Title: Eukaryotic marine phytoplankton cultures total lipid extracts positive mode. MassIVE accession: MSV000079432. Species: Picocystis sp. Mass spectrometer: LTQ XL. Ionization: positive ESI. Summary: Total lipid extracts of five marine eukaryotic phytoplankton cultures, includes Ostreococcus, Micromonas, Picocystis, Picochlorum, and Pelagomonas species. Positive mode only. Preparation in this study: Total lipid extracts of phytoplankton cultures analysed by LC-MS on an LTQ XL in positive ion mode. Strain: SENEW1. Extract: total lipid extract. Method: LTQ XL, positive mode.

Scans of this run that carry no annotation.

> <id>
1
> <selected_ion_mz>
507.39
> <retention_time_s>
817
Mass	I(rel)
154.937	51
171.073	107
183.056	24
243.138	206
259.152	121
287.208	97
381.218	1000
382.270	134
407.225	24
421.163	502
422.224	127
435.401	26
436.146	24
447.250	47
448.219	23
463.205	30
480.240	25

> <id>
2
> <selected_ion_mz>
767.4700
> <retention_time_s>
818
Mass	I(rel)
489.166	1000
490.194	242
519.321	583
520.387	148
587.515	62

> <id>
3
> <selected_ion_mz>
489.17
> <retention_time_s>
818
Mass	I(rel)
156.126	79
184.942	814
241.020	854
243.126	1000
258.914	368
271.242	160
327.112	254
351.953	72
399.354	195
414.993	103

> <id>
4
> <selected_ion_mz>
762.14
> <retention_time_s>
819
Mass	I(rel)
231.205	27
305.260	42
333.218	25
335.239	605
337.262	88
473.343	53
491.333	111
509.375	28
565.357	228
583.469	1000
727.382	115
745.398	25

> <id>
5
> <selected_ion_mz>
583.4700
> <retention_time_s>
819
Mass	I(rel)
211.164	64
213.241	49
229.181	59
231.212	60
241.068	62
267.227	59
305.347	41
307.214	43
333.144	49
335.267	217
337.295	97
339.306	38
363.349	49
367.397	38
379.404	56
393.419	46
407.299	41
445.320	44
455.403	38
463.334	64
473.437	286
485.331	53
491.350	668
499.389	48
509.325	214
527.411	41
547.350	61
565.422	1000

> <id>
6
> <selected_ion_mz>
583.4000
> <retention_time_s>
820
Mass	I(rel)
211.165	37
213.120	38
229.093	59
231.144	94
243.081	30
279.288	28
333.297	31
335.249	196
337.340	94
353.254	37
381.359	30
403.288	29
407.285	37
455.357	37
459.416	36
473.371	191
474.434	48
491.382	549
492.400	143
499.339	42
509.412	162
510.390	35
513.466	31
527.386	48
541.428	30
547.377	40
565.373	1000
566.401	219

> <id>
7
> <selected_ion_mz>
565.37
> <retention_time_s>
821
Mass	I(rel)
183.084	33
211.060	83
223.046	35
237.290	57
239.203	33
251.188	38
265.220	36
293.121	60
307.229	35
317.296	46
333.321	45
335.236	60
349.278	46
375.262	73
391.475	51
398.908	33
403.326	49
409.349	41
473.452	648
474.293	60
491.363	1000
492.421	149
505.436	69
509.493	281
510.442	92
523.379	37
529.386	77
547.468	183

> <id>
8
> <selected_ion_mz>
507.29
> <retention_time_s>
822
Mass	I(rel)
155.067	50
171.027	49
199.015	31
215.228	43
243.153	179
259.157	52
287.136	50
381.184	1000
382.176	199
421.217	513
422.351	123
435.268	49
447.067	33
488.519	34

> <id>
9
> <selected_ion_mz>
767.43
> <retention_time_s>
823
Mass	I(rel)
489.210	1000
490.166	224
519.276	543
520.329	152
587.442	66

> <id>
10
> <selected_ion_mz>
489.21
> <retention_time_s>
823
Mass	I(rel)
155.030	51
184.880	400
201.033	64
203.074	334
241.192	650
243.064	1000
271.134	35
272.038	50
327.284	347
353.163	139
381.026	98
385.212	56
393.389	39

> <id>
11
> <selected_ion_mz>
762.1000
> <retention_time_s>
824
Mass	I(rel)
231.168	25
305.255	48
335.204	667
337.295	118
473.387	56
491.463	135
509.358	27
513.412	23
565.350	234
583.441	1000
727.438	113
745.383	29

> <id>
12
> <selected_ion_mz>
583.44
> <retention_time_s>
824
Mass	I(rel)
211.147	45
229.165	49
231.188	48
305.189	55
319.349	58
333.339	44
335.294	198
337.223	103
341.237	45
353.290	47
369.259	40
393.437	58
399.187	45
403.358	62
407.297	65
447.389	44
455.461	54
473.390	271
485.417	42
487.373	52
491.445	863
499.290	71
509.396	235
513.433	48
527.361	61
541.492	55
547.486	52
565.374	1000
